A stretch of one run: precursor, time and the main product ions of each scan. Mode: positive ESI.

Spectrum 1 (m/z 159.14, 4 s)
[54.70,14]
[91.76,43]
[98.71,92]
[103.79,18]
[113.81,22]
[114.79,27]
[129.87,999]
[130.85,212]
[131.88,104]
[139.80,13]
[140.77,52]
[141.88,21]

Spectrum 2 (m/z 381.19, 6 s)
[200.84,521]
[218.98,496]
[277.01,169]
[278.91,200]
[279.93,249]
[319.99,217]
[320.96,728]
[333.93,221]
[334.97,275]
[336.04,265]
[336.99,277]
[349.96,225]
[350.78,897]
[351.83,359]
[354.02,224]
[359.83,278]
[361.06,174]
[361.93,741]
[362.99,999]
[364.05,289]
[365.09,486]
[366.26,337]
[367.09,222]
[367.91,305]
[370.92,474]
[371.91,600]
[372.63,532]
[373.25,355]

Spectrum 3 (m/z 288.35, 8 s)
[115.80,17]
[119.82,25]
[143.88,115]
[144.97,12]
[145.87,15]
[146.91,12]
[158.93,375]
[159.92,84]
[160.89,12]
[161.91,999]
[162.91,100]
[171.90,164]
[172.91,46]
[173.92,23]
[174.88,244]
[175.91,47]
[185.98,38]
[187.92,28]
[188.96,21]
[200.09,16]
[213.99,20]
[228.07,19]
[266.44,12]
[269.05,23]
[270.09,460]
[271.12,105]
[272.87,12]
[278.36,13]

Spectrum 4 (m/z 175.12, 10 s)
[103.77,11]
[118.91,26]
[129.89,24]
[131.84,13]
[132.85,99]
[133.84,14]
[145.91,465]
[146.88,999]
[147.89,137]
[155.80,14]
[156.89,61]
[157.89,651]
[158.91,49]

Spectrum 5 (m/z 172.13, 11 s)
[69.76,161]
[71.84,98]
[98.70,636]
[99.86,77]
[110.73,427]
[112.76,534]
[114.88,61]
[125.84,101]
[126.82,155]
[128.84,154]
[129.93,107]
[130.88,68]
[131.92,122]
[141.94,79]
[142.91,399]
[143.90,929]
[144.86,999]
[145.88,137]
[150.78,85]
[152.90,529]
[153.89,443]
[154.86,364]
[156.79,187]
[157.82,141]
[159.73,87]
[161.92,83]
[162.81,234]
[171.90,60]

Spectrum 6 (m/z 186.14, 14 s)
[69.81,106]
[71.89,122]
[85.91,254]
[86.89,135]
[112.83,79]
[124.88,110]
[126.90,124]
[128.87,340]
[129.90,112]
[140.90,310]
[141.98,79]
[142.97,133]
[143.99,115]
[144.94,67]
[155.90,96]
[156.90,446]
[157.93,999]
[158.89,178]
[161.91,56]
[164.73,54]
[166.87,663]
[167.90,848]
[168.88,739]
[169.85,185]
[170.85,108]
[175.91,230]
[176.79,207]
[185.87,62]

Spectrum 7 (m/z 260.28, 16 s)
[119.82,34]
[128.92,34]
[129.96,22]
[143.87,111]
[158.94,355]
[160.02,48]
[161.91,999]
[162.92,104]
[171.92,101]
[174.91,552]
[175.92,110]
[185.99,23]
[187.91,37]
[189.00,29]
[190.06,26]
[199.94,25]
[200.82,49]
[212.93,25]
[214.95,55]
[215.91,21]
[230.93,55]
[232.08,29]
[233.01,21]
[239.54,56]
[240.91,53]
[242.04,184]
[242.97,94]
[251.24,47]

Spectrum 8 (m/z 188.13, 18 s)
[69.88,116]
[100.89,76]
[119.95,38]
[126.97,36]
[128.79,105]
[129.92,43]
[131.88,224]
[132.95,58]
[141.91,231]
[142.90,176]
[144.02,76]
[145.89,999]
[146.88,121]
[156.94,40]
[157.97,40]
[158.90,363]
[159.91,582]
[160.90,180]
[161.89,75]
[168.92,306]
[169.88,538]
[170.89,326]
[171.91,104]
[173.90,139]
[175.70,46]
[177.88,36]
[178.82,86]
[179.90,39]

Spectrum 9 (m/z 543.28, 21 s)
[244.92,190]
[362.95,291]
[373.08,291]
[381.01,999]
[381.99,105]
[390.41,192]
[390.96,171]
[397.09,287]
[422.94,155]
[482.13,230]
[483.05,344]
[483.86,115]
[497.87,135]
[511.58,120]
[512.10,145]
[512.91,345]
[513.82,215]
[521.98,196]
[522.68,131]
[524.16,405]
[525.12,283]
[526.11,246]
[527.39,212]
[528.20,128]
[532.37,143]
[533.16,221]
[533.79,244]
[534.42,131]

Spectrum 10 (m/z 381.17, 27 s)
[200.85,440]
[218.89,441]
[320.91,772]
[322.00,213]
[334.94,210]
[336.93,255]
[337.85,258]
[338.78,168]
[349.98,282]
[350.83,935]
[351.80,455]
[353.16,175]
[354.15,275]
[359.86,215]
[360.62,415]
[361.99,489]
[362.99,999]
[364.03,258]
[365.07,348]
[365.84,269]
[366.42,232]
[367.20,278]
[368.78,198]
[370.73,220]
[371.28,310]
[371.99,532]
[372.55,479]
[374.09,170]

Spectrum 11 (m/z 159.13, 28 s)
[54.71,21]
[86.81,11]
[91.79,38]
[98.72,347]
[103.79,21]
[111.83,15]
[113.84,64]
[114.82,42]
[116.79,12]
[128.90,16]
[129.87,999]
[130.84,227]
[131.89,190]
[132.89,15]
[139.88,24]
[140.80,159]
[141.88,38]
[142.94,12]
[145.80,10]
[149.87,13]
[158.78,12]

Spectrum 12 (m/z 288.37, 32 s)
[119.82,34]
[143.91,102]
[158.93,415]
[159.95,84]
[161.91,999]
[162.94,105]
[171.91,183]
[172.94,45]
[173.89,24]
[174.91,396]
[175.94,70]
[185.95,36]
[187.94,38]
[188.92,23]
[227.98,33]
[254.97,21]
[257.76,27]
[258.64,23]
[260.02,27]
[266.85,27]
[269.07,28]
[270.12,484]
[271.11,113]
[272.02,27]
[272.87,28]
[278.08,25]
[278.84,51]
[279.57,25]

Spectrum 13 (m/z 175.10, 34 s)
[92.83,16]
[103.90,10]
[118.88,24]
[129.90,30]
[131.84,13]
[132.89,100]
[134.00,16]
[145.91,437]
[146.90,999]
[147.91,116]
[155.88,17]
[156.85,73]
[157.90,436]
[158.86,29]
[165.03,19]

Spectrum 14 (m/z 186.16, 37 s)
[69.76,187]
[71.88,154]
[85.80,439]
[86.81,627]
[112.76,124]
[114.94,92]
[124.92,213]
[126.91,180]
[128.88,339]
[129.86,108]
[140.03,103]
[140.99,450]
[142.94,191]
[143.96,108]
[144.89,101]
[155.88,124]
[156.90,550]
[157.93,986]
[158.90,207]
[164.67,100]
[166.90,858]
[167.90,999]
[168.89,861]
[169.90,167]
[170.86,180]
[175.98,287]
[176.79,194]
[185.89,104]

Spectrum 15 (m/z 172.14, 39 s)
[69.79,219]
[71.85,117]
[85.86,66]
[94.94,75]
[98.75,638]
[99.82,74]
[110.73,358]
[112.78,519]
[125.88,120]
[126.81,179]
[127.85,75]
[128.95,127]
[130.87,77]
[141.81,70]
[142.87,361]
[143.88,999]
[144.86,520]
[145.90,75]
[150.92,135]
[152.90,447]
[153.87,515]
[154.88,489]
[156.81,220]
[157.99,83]
[159.75,82]
[161.88,67]
[162.82,265]
[163.77,89]

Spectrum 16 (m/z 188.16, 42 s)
[69.85,169]
[71.86,63]
[85.90,65]
[100.90,151]
[126.94,60]
[128.85,167]
[129.90,68]
[131.89,211]
[141.91,319]
[142.90,296]
[143.98,109]
[144.99,77]
[145.88,999]
[146.85,178]
[156.97,108]
[157.99,74]
[158.91,566]
[159.91,774]
[160.91,278]
[161.94,57]
[168.91,512]
[169.89,812]
[170.99,390]
[171.89,91]
[173.05,62]
[173.97,135]
[176.88,60]
[178.91,92]

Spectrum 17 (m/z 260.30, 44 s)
[119.95,38]
[128.93,63]
[144.00,98]
[158.93,341]
[160.03,47]
[161.93,999]
[162.88,100]
[171.94,99]
[174.92,680]
[175.92,131]
[188.03,50]
[200.80,123]
[212.93,51]
[214.98,100]
[216.01,47]
[218.21,37]
[230.92,167]
[231.98,54]
[232.98,47]
[237.80,37]
[239.57,105]
[240.94,99]
[242.02,284]
[242.93,220]
[245.86,53]
[250.48,41]
[251.23,117]
[252.13,68]

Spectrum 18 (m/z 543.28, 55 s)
[244.89,150]
[363.00,317]
[373.02,273]
[381.01,999]
[381.96,112]
[390.80,246]
[397.16,284]
[422.90,122]
[453.06,125]
[482.02,309]
[483.01,446]
[484.24,111]
[498.20,127]
[512.05,239]
[512.93,486]
[513.89,207]
[521.92,262]
[522.88,207]
[523.96,350]
[525.13,363]
[526.23,287]
[527.33,155]
[528.44,171]
[529.39,112]
[531.98,108]
[532.86,264]
[533.84,283]
[534.81,119]

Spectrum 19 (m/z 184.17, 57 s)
[59.76,122]
[69.76,26]
[70.75,25]
[85.82,999]
[86.80,42]
[98.83,16]
[124.78,203]
[126.80,15]
[142.91,20]
[153.88,14]
[154.89,40]
[155.94,62]
[156.95,18]
[164.89,17]
[165.89,56]
[166.87,59]
[167.94,14]
[173.90,15]
[174.81,18]

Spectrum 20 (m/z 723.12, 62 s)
[640.95,215]
[648.91,124]
[661.98,252]
[663.25,171]
[675.93,163]
[677.42,120]
[678.13,111]
[679.03,241]
[679.88,154]
[683.14,123]
[686.11,162]
[691.74,399]
[692.80,313]
[694.33,143]
[697.69,125]
[699.65,162]
[700.29,129]
[701.26,186]
[701.89,136]
[703.98,999]
[705.06,659]
[706.05,245]
[707.05,519]
[707.97,249]
[708.72,158]
[709.91,224]
[712.77,305]
[713.38,345]

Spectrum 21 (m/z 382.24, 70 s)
[200.94,989]
[218.93,916]
[279.78,248]
[308.94,264]
[320.87,990]
[321.53,288]
[323.02,300]
[334.82,278]
[336.01,280]
[337.16,343]
[350.97,852]
[351.54,698]
[352.16,634]
[352.95,704]
[354.04,308]
[358.84,261]
[361.20,398]
[362.97,999]
[364.08,745]
[365.09,534]
[366.29,312]
[367.70,467]
[368.33,280]
[371.03,343]
[372.04,580]
[372.82,534]
[373.59,553]
[374.28,299]

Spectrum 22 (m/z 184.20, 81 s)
[59.78,123]
[69.77,27]
[70.76,29]
[85.81,999]
[86.81,59]
[98.83,12]
[112.81,10]
[124.77,205]
[126.80,15]
[142.73,18]
[153.85,13]
[154.90,30]
[155.92,51]
[156.88,22]
[165.84,65]
[166.86,75]
[167.94,18]
[173.91,13]
[174.76,20]

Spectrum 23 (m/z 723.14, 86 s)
[631.86,243]
[640.57,279]
[648.93,321]
[661.85,855]
[662.66,305]
[676.18,275]
[677.86,466]
[679.42,228]
[686.07,208]
[691.19,221]
[691.70,459]
[692.42,514]
[695.16,221]
[698.34,209]
[699.10,191]
[699.74,258]
[700.62,305]
[701.61,198]
[702.21,233]
[703.85,999]
[704.43,483]
[705.19,930]
[706.81,363]
[707.35,299]
[708.07,342]
[710.11,248]
[712.60,639]
[713.41,529]

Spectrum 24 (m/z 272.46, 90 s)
[158.95,196]
[159.96,40]
[171.95,75]
[172.97,40]
[181.97,145]
[190.91,741]
[191.53,94]
[199.76,75]
[200.91,38]
[220.90,32]
[226.95,122]
[227.80,31]
[232.98,52]
[235.96,36]
[241.99,406]
[242.72,93]
[243.97,34]
[244.98,43]
[248.12,39]
[249.99,31]
[250.83,59]
[254.02,284]
[254.95,118]
[256.98,39]
[257.85,70]
[260.76,30]
[262.98,999]
[263.68,229]

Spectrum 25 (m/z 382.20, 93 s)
[200.84,831]
[218.90,667]
[270.10,168]
[300.29,124]
[320.89,953]
[321.99,298]
[335.06,275]
[336.06,216]
[337.05,230]
[337.91,241]
[339.66,163]
[350.98,999]
[351.59,160]
[352.16,310]
[352.99,494]
[360.13,260]
[361.11,224]
[361.71,222]
[362.96,536]
[363.95,500]
[365.03,360]
[365.96,297]
[368.08,228]
[370.28,206]
[372.08,385]
[372.60,279]
[373.30,582]
[374.27,270]

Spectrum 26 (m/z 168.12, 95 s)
[69.75,162]
[83.83,170]
[94.90,98]
[97.92,56]
[100.85,57]
[108.80,497]
[109.90,84]
[110.86,84]
[121.90,78]
[122.93,85]
[123.90,163]
[124.93,140]
[125.95,50]
[126.81,591]
[127.81,94]
[128.92,87]
[137.90,100]
[138.85,999]
[139.85,703]
[140.80,337]
[144.87,97]
[148.87,280]
[149.87,508]
[150.94,253]
[152.07,72]
[156.63,296]
[157.79,88]
[158.74,144]

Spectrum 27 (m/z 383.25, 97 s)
[202.93,665]
[270.11,180]
[321.97,294]
[322.95,367]
[323.88,190]
[336.98,257]
[338.03,301]
[339.08,196]
[340.02,140]
[343.90,146]
[347.04,218]
[352.01,565]
[352.94,999]
[353.96,460]
[355.10,191]
[361.65,346]
[362.44,185]
[364.01,492]
[365.03,723]
[366.12,447]
[367.13,185]
[367.92,221]
[368.53,144]
[371.76,161]
[373.02,329]
[373.61,389]
[374.37,517]
[375.84,150]

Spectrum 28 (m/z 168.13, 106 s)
[69.79,202]
[82.85,68]
[83.93,173]
[94.86,111]
[108.78,506]
[109.91,101]
[110.78,87]
[121.94,85]
[122.94,93]
[123.97,200]
[124.95,171]
[125.80,66]
[126.78,624]
[127.90,63]
[128.90,113]
[137.92,124]
[138.86,999]
[139.86,904]
[140.82,436]
[144.80,120]
[148.89,199]
[149.85,510]
[150.83,249]
[151.95,79]
[156.84,290]
[157.88,107]
[158.81,182]
[159.76,70]

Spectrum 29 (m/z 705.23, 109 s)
[525.19,290]
[533.00,234]
[543.05,999]
[544.16,208]
[557.29,139]
[563.43,263]
[564.54,133]
[585.00,135]
[639.86,121]
[643.77,218]
[644.86,438]
[645.58,138]
[660.19,164]
[673.29,221]
[673.91,162]
[674.53,284]
[675.25,242]
[676.10,195]
[681.44,136]
[682.22,193]
[684.36,143]
[685.86,415]
[687.03,506]
[688.20,346]
[689.52,264]
[690.26,193]
[691.13,404]
[695.23,294]

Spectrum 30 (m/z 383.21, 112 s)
[202.96,781]
[270.00,242]
[309.03,190]
[321.97,330]
[322.94,372]
[335.96,142]
[336.94,297]
[337.97,295]
[338.81,190]
[339.97,224]
[344.05,238]
[351.97,765]
[352.89,999]
[353.63,378]
[354.20,261]
[355.10,235]
[360.81,197]
[361.66,412]
[362.57,170]
[363.85,432]
[365.11,741]
[366.13,433]
[367.02,194]
[367.92,246]
[368.86,236]
[372.96,487]
[373.97,775]
[375.03,273]

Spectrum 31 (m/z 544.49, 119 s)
[363.02,344]
[373.01,288]
[381.03,999]
[382.11,160]
[383.02,123]
[390.64,196]
[397.11,191]
[398.14,64]
[414.22,89]
[423.02,123]
[453.99,108]
[483.04,338]
[483.99,248]
[485.07,141]
[498.97,97]
[499.95,88]
[512.99,179]
[513.62,215]
[514.36,331]
[515.19,90]
[523.30,93]
[525.10,257]
[526.15,220]
[527.18,136]
[528.19,122]
[529.29,97]
[534.36,217]
[535.36,167]

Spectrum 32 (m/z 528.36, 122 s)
[184.88,21]
[203.08,13]
[305.00,32]
[347.08,906]
[348.06,107]
[349.07,20]
[357.13,103]
[358.12,24]
[365.07,999]
[366.05,128]
[367.06,38]
[381.18,104]
[382.21,22]
[398.46,13]
[407.01,32]
[408.06,20]
[436.99,28]
[467.10,544]
[468.13,127]
[469.09,37]
[483.29,14]
[497.10,42]
[498.02,58]
[498.97,16]
[509.05,186]
[509.60,25]
[510.22,59]
[511.12,32]

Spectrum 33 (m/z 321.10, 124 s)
[158.87,36]
[230.91,30]
[239.85,40]
[243.02,35]
[251.87,32]
[260.94,999]
[261.97,37]
[274.99,31]
[275.98,100]
[276.93,52]
[278.66,347]
[284.83,41]
[289.99,45]
[290.90,151]
[291.91,49]
[293.07,63]
[294.12,29]
[299.49,76]
[300.48,37]
[302.08,78]
[303.03,110]
[304.03,46]
[305.02,31]
[305.99,37]
[306.90,29]
[311.05,51]
[311.89,100]
[312.64,42]

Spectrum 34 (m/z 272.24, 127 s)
[158.93,155]
[171.94,45]
[172.95,30]
[181.95,123]
[190.96,763]
[191.62,74]
[199.80,74]
[200.94,31]
[211.97,34]
[212.99,30]
[226.97,138]
[233.01,55]
[235.96,32]
[241.97,384]
[242.77,117]
[243.98,37]
[244.95,30]
[248.88,29]
[249.77,32]
[250.72,79]
[252.98,73]
[253.97,313]
[254.91,140]
[256.92,45]
[257.90,71]
[259.05,32]
[263.00,999]
[263.66,196]

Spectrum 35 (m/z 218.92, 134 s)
[99.90,181]
[119.94,105]
[120.96,154]
[128.99,172]
[135.01,133]
[158.84,388]
[160.90,112]
[172.95,132]
[173.96,157]
[174.98,184]
[176.00,102]
[176.86,179]
[177.96,92]
[188.89,221]
[189.95,238]
[190.98,294]
[191.92,160]
[194.75,100]
[197.81,199]
[199.93,769]
[200.85,999]
[201.99,246]
[203.04,121]
[204.90,140]
[208.95,196]
[209.81,258]
[210.55,141]
[218.87,155]

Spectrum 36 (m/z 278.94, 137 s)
[218.95,173]
[232.05,192]
[233.01,260]
[233.95,339]
[235.04,289]
[236.06,186]
[236.99,199]
[248.02,190]
[248.96,145]
[249.94,548]
[250.90,458]
[251.92,373]
[252.99,150]
[254.99,131]
[256.88,274]
[258.97,136]
[260.00,999]
[260.97,763]
[262.04,308]
[262.97,228]
[263.98,201]
[264.85,239]
[265.85,196]
[266.80,151]
[267.74,135]
[268.88,335]
[269.82,485]
[270.78,201]

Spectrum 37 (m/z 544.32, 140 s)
[244.99,91]
[363.08,379]
[373.04,321]
[381.02,999]
[382.03,172]
[382.99,89]
[390.77,252]
[397.05,225]
[414.31,96]
[422.98,155]
[452.93,106]
[453.96,114]
[462.03,90]
[483.04,546]
[483.97,311]
[485.00,148]
[499.02,95]
[501.23,116]
[512.98,303]
[513.62,117]
[514.16,216]
[514.99,119]
[523.97,96]
[525.09,376]
[526.06,237]
[527.14,129]
[533.76,153]
[534.51,165]

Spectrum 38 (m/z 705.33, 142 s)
[525.07,255]
[533.06,190]
[533.93,138]
[543.08,999]
[544.07,157]
[563.45,399]
[564.53,176]
[585.04,200]
[593.12,111]
[643.75,218]
[644.81,498]
[645.63,138]
[660.22,146]
[673.53,172]
[674.12,146]
[674.67,190]
[675.42,295]
[684.21,166]
[685.38,216]
[686.35,340]
[687.23,300]
[687.95,185]
[688.57,208]
[689.85,110]
[690.59,231]
[691.30,239]
[694.69,118]
[695.35,149]

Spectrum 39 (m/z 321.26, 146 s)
[159.00,23]
[230.88,23]
[239.94,36]
[243.01,27]
[251.93,38]
[259.95,24]
[260.93,999]
[262.00,40]
[269.72,27]
[275.97,88]
[276.90,38]
[278.62,322]
[284.89,38]
[290.85,160]
[291.86,61]
[293.08,38]
[294.08,25]
[298.69,34]
[299.54,39]
[300.33,30]
[302.01,45]
[302.98,93]
[304.09,49]
[305.87,38]
[310.94,33]
[311.59,46]
[312.12,55]
[312.70,28]

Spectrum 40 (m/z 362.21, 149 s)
[247.90,52]
[259.00,47]
[272.09,151]
[272.94,59]
[280.99,999]
[281.64,148]
[282.18,63]
[301.01,54]
[301.92,52]
[303.02,53]
[316.01,67]
[317.06,65]
[318.07,55]
[318.95,57]
[325.90,45]
[331.00,111]
[331.99,207]
[333.01,102]
[334.07,45]
[340.24,95]
[341.44,53]
[342.92,158]
[344.01,165]
[345.00,147]
[346.27,49]
[352.06,106]
[352.99,480]
[353.87,129]

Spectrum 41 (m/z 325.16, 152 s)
[127.87,830]
[171.91,999]
[223.91,408]
[264.85,216]
[278.99,187]
[280.04,217]
[281.01,448]
[282.03,192]
[282.94,178]
[288.83,175]
[294.14,610]
[295.05,278]
[296.03,315]
[297.08,214]
[297.99,145]
[299.88,162]
[300.85,140]
[302.93,352]
[303.63,152]
[304.16,138]
[306.04,523]
[307.04,631]
[308.23,959]
[309.09,156]
[310.71,154]
[315.05,352]
[315.88,515]
[316.62,187]

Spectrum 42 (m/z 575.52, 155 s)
[237.12,822]
[247.27,229]
[265.18,975]
[321.30,392]
[484.30,227]
[485.08,297]
[494.39,268]
[501.41,627]
[502.43,201]
[514.07,360]
[514.94,999]
[515.84,454]
[529.06,257]
[529.99,381]
[531.04,363]
[532.26,200]
[535.64,202]
[539.01,228]
[544.24,679]
[545.01,826]
[545.77,637]
[554.42,286]
[556.16,695]
[557.18,998]
[558.22,698]
[559.58,359]
[565.51,562]
[566.43,267]

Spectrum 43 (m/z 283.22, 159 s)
[187.02,100]
[198.94,99]
[200.93,140]
[210.98,134]
[235.99,154]
[236.96,428]
[238.00,231]
[238.96,185]
[240.05,257]
[240.91,98]
[252.00,202]
[252.87,258]
[253.93,312]
[254.89,435]
[255.94,269]
[260.78,104]
[262.00,114]
[264.04,755]
[264.96,999]
[265.95,893]
[266.94,846]
[267.98,305]
[268.94,142]
[269.87,162]
[273.10,601]
[273.93,409]
[274.94,176]
[282.93,103]

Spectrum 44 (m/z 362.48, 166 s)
[248.06,38]
[250.97,39]
[259.01,44]
[271.96,158]
[272.78,63]
[281.06,999]
[281.78,157]
[302.05,30]
[302.92,51]
[317.15,38]
[318.08,44]
[319.01,37]
[326.12,32]
[331.40,51]
[332.06,142]
[332.93,97]
[335.01,38]
[340.12,30]
[341.52,34]
[343.11,59]
[344.04,135]
[344.97,129]
[346.29,42]
[348.09,29]
[352.53,121]
[353.12,363]
[353.66,93]
[354.31,54]

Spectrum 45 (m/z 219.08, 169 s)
[99.89,202]
[120.94,130]
[128.91,173]
[134.94,162]
[147.88,129]
[149.04,100]
[158.93,336]
[160.80,114]
[173.01,136]
[173.95,176]
[174.95,216]
[175.97,131]
[176.89,213]
[188.83,255]
[189.89,199]
[190.93,359]
[191.98,157]
[196.83,95]
[197.71,133]
[199.96,716]
[200.90,999]
[201.94,320]
[202.96,158]
[204.86,141]
[208.89,128]
[209.75,297]
[210.70,207]
[218.90,109]

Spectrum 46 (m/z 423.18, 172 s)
[260.87,194]
[278.65,47]
[290.99,72]
[302.93,109]
[312.03,53]
[321.08,65]
[332.91,200]
[342.09,56]
[344.89,325]
[361.99,64]
[362.92,999]
[363.92,70]
[365.04,69]
[377.98,84]
[378.96,56]
[380.31,169]
[380.89,135]
[392.02,94]
[392.98,237]
[393.90,93]
[401.97,60]
[404.10,143]
[405.02,414]
[406.07,98]
[413.06,69]
[413.67,69]
[414.20,65]
[414.86,75]

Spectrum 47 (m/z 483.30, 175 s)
[320.91,90]
[332.93,107]
[362.92,43]
[371.98,32]
[392.96,282]
[398.07,48]
[401.95,59]
[404.98,332]
[421.99,70]
[422.96,999]
[423.90,94]
[437.04,41]
[438.03,79]
[439.07,53]
[440.24,42]
[452.06,97]
[452.96,164]
[453.71,48]
[454.24,39]
[461.27,56]
[462.29,47]
[464.12,131]
[465.14,148]
[466.17,97]
[467.32,45]
[473.05,71]
[473.74,76]
[474.49,53]

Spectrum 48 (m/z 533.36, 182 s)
[362.14,999]
[362.71,93]
[442.01,61]
[451.88,78]
[452.87,67]
[472.08,166]
[473.01,168]
[473.95,137]
[487.00,47]
[488.25,92]
[489.28,75]
[490.38,64]
[493.92,62]
[497.01,49]
[502.22,278]
[503.11,222]
[503.96,143]
[511.01,62]
[511.98,78]
[513.07,48]
[514.05,237]
[515.07,233]
[516.09,143]
[517.47,50]
[518.42,57]
[523.05,133]
[523.74,63]
[524.47,102]

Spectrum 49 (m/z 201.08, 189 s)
[98.78,58]
[128.99,79]
[131.82,56]
[140.80,95]
[142.80,206]
[143.87,105]
[144.96,51]
[152.94,77]
[154.92,120]
[155.93,61]
[156.92,46]
[158.96,93]
[159.92,56]
[167.93,72]
[169.92,109]
[170.85,199]
[171.94,111]
[172.94,247]
[173.92,79]
[179.71,52]
[181.87,214]
[182.90,999]
[183.93,169]
[185.02,50]
[185.93,110]
[188.75,54]
[190.95,210]
[191.81,100]

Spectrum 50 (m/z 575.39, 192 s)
[219.20,202]
[237.14,791]
[247.15,213]
[265.13,999]
[293.21,140]
[321.22,391]
[455.09,107]
[485.11,240]
[493.36,119]
[494.12,112]
[501.38,476]
[514.03,190]
[514.94,494]
[515.87,233]
[530.31,184]
[531.22,115]
[532.29,142]
[539.10,137]
[544.05,192]
[544.56,216]
[545.35,346]
[553.19,101]
[556.13,398]
[557.11,447]
[558.04,450]
[565.16,112]
[565.69,100]
[566.22,143]

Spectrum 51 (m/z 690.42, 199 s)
[347.08,175]
[348.03,30]
[365.06,190]
[467.08,36]
[509.13,630]
[510.14,122]
[511.24,27]
[519.04,116]
[520.27,28]
[527.13,999]
[528.14,213]
[529.25,60]
[536.26,47]
[543.17,98]
[544.29,28]
[548.47,36]
[549.42,278]
[569.15,40]
[599.13,36]
[629.17,612]
[630.15,178]
[631.20,50]
[659.48,56]
[671.09,136]
[672.07,98]
[673.22,69]
[674.10,35]
[676.14,32]

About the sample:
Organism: Pseudomonas aeruginosa
Acquired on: LTQ FT
Preparation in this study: Microbial colonies sampled directly with a Prosolia flow-probe liquid microjunction surface sampling; MS1 acquisition on LTQ FT.
Sample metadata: method: flow-probe liquid microjunction sampling, LTQ FT, MS1; material: microbial culture
Data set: 40 Microbial Strains Worldwide Real-Time Metabolomics Using Flow-Probe Raw Thermo Files
Accession: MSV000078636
